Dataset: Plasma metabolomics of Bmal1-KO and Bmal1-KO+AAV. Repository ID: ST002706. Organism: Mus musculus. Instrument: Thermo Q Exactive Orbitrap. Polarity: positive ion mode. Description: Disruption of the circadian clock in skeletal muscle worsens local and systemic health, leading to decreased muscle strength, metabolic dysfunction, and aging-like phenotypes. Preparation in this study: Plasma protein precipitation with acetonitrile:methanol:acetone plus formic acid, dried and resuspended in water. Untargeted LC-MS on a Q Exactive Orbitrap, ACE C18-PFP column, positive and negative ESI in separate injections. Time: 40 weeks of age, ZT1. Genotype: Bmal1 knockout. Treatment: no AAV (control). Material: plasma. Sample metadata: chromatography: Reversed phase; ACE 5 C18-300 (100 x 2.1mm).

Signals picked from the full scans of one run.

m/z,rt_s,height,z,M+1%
152.081,1021,1.4e5,-,-
157.085,1021,1.3e5,-,-
141.078,1021,1.2e5,-,-
122.071,1022,4.2e5,-,-
149.094,1022,3.7e5,-,-
181.108,1022,3.1e5,-,-
220.118,1022,2.4e5,-,-
176.105,1022,2.1e5,-,-
166.097,1022,1.9e5,-,-
162.090,1022,1.2e5,-,-
167.092,1022,5.4e5,1,5
96.056,1022,5.2e5,1,5
154.060,1022,2.6e5,-,-
74.048,1022,1.5e5,-,-
108.068,1022,1.4e5,-,-
114.066,1022,1.1e5,-,-
138.066,1022,7.1e5,-,-
112.063,1022,6.2e5,-,-
120.056,1022,6.2e5,1,6
107.060,1022,4.5e5,-,-
165.076,1022,3.8e5,-,-
94.053,1022,2.6e5,-,-
97.040,1022,1.7e5,-,-
84.045,1022,1.3e5,-,-
109.064,1022,1.2e5,-,-
202.108,1022,9.5e5,1,10
125.071,1022,7.4e5,-,-
126.066,1022,6.9e5,-,-
115.050,1022,6.9e5,-,-
137.082,1022,4.4e5,-,-
127.050,1022,2.2e5,-,-
161.082,1022,7.4e5,-,-
169.084,1022,2.1e5,-,-
137.094,1023,6.6e5,-,-
124.050,1024,3.4e5,1,5
83.050,1024,1.7e5,-,-
98.048,1024,4.2e5,-,-
79.055,1035,1.1e5,-,-
